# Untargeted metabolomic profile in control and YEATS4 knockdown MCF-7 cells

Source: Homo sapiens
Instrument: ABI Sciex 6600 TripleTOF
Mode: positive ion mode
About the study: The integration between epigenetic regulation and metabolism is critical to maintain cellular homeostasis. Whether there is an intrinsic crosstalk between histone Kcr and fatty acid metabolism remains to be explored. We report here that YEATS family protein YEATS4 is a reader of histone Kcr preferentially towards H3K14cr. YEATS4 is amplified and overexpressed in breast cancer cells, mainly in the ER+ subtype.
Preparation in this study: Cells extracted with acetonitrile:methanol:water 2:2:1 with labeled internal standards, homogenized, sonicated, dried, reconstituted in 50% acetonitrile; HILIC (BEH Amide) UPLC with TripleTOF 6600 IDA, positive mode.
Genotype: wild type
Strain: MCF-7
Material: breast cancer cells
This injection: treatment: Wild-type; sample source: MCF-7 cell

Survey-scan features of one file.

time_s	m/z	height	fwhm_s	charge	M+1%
351	86.062	5.4e3	5	-	-
351	69.035	2.3e3	3	-	-
351	98.074	1.9e3	23	-	-
351	304.094	1.7e3	6	-	-
351	684.231	1.7e3	5	-	-
351	467.243	1.6e3	3	-	-
351	260.206	1.5e3	4	-	-
351	970.983	2.8e3	3	2	104
351	959.992	1.6e3	4	2	136
352	215.147	3.3e3	5	-	-
352	73.060	2.6e3	3	-	-
352	331.221	2.2e3	6	-	-
352	1176.604	1.7e3	3	1	93
352	318.079	1.4e3	5	-	-
353	258.121	1.2e4	3	1	11
353	133.065	6.9e3	5	-	-
353	513.149	5.0e3	5	1	16
353	262.139	4.5e3	6	-	-
353	280.103	4.2e3	4	1	15
353	88.042	3.8e3	5	-	-
353	345.089	2.6e3	6	-	-
353	177.031	2.4e3	4	-	-
353	155.048	2.4e3	6	-	-
353	60.045	2.2e3	3	-	-
353	290.077	2.1e3	4	-	-
353	675.188	2.0e3	4	1	30
353	599.797	2.0e3	3	-	-
353	1017.326	1.9e3	6	1	37
353	507.131	1.6e3	5	-	-
353	312.058	1.4e3	6	-	-
353	767.436	1.1e4	4	1	37
353	681.208	3.9e3	6	1	32
353	373.229	3.2e3	3	-	-
353	849.266	3.0e3	6	1	32
353	789.417	2.8e3	4	1	44
353	479.241	2.3e3	3	-	-
353	679.886	2.2e3	3	2	46
353	216.094	1.5e3	2	-	-
353	529.121	1.5e3	5	-	-
354	310.125	4.5e3	8	-	-
354	357.191	3.2e3	3	1	26
354	213.107	3.0e3	4	-	-
354	292.114	3.0e3	8	1	16
354	341.195	2.9e3	4	-	-
354	504.250	2.9e3	3	-	-
354	596.856	2.2e3	4	2	64
354	1170.726	1.7e3	4	1	62
354	284.091	1.7e3	8	-	-
354	253.138	1.5e3	7	-	-
355	247.137	4.6e3	3	-	-
355	350.116	4.0e3	4	1	20
355	274.102	3.9e3	5	-	-
355	697.182	1.5e3	6	-	-
355	171.101	7.0e3	9	1	13
355	145.681	3.3e3	4	-	-
355	227.108	3.3e3	4	-	-
355	288.240	3.1e3	8	1	16
355	60.082	2.5e3	3	-	-
356	287.147	2.7e3	3	-	-
356	187.114	2.5e3	4	-	-
356	126.106	1.9e3	6	-	-
357	389.229	6.4e3	4	1	19
357	192.081	3.5e3	8	-	-
357	446.289	3.4e3	5	1	30
357	279.169	2.9e3	6	-	-
357	246.190	2.8e3	4	-	-
357	336.097	2.4e3	3	-	-
357	486.324	1.7e3	5	1	28
357	778.912	1.6e3	3	2	56
357	96.070	1.4e3	4	-	-
357	212.107	4.9e3	3	-	-
357	132.080	4.0e3	8	-	-
357	190.125	3.9e3	3	-	-
357	255.107	3.3e3	13	-	-
357	173.098	3.1e3	5	-	-
357	229.126	2.8e3	6	-	-
357	327.177	2.3e3	3	-	-
357	333.099	2.2e3	4	-	-
357	388.269	2.1e3	4	-	-
357	228.082	1.7e3	3	-	-
357	363.146	1.4e3	9	-	-
357	213.131	1.3e3	6	-	-
358	257.099	1.1e4	4	-	-
358	547.322	6.3e3	8	1	36
358	250.997	1.8e3	7	-	-
358	317.157	1.6e3	3	-	-
359	176.134	2.3e3	4	-	-
359	381.094	1.7e3	6	-	-
359	295.108	1.6e3	6	-	-
360	123.059	7.0e3	13	-	-
360	439.158	2.0e3	4	-	-
360	138.106	2.0e3	4	-	-
360	364.132	2.0e3	3	-	-
360	277.108	1.6e3	5	-	-
360	194.039	1.6e3	4	-	-
360	365.119	1.3e3	6	-	-
360	368.103	1.3e3	5	-	-
360	93.047	8.5e3	5	-	-
360	483.131	8.2e3	3	1	22
360	95.063	6.6e3	5	-	-
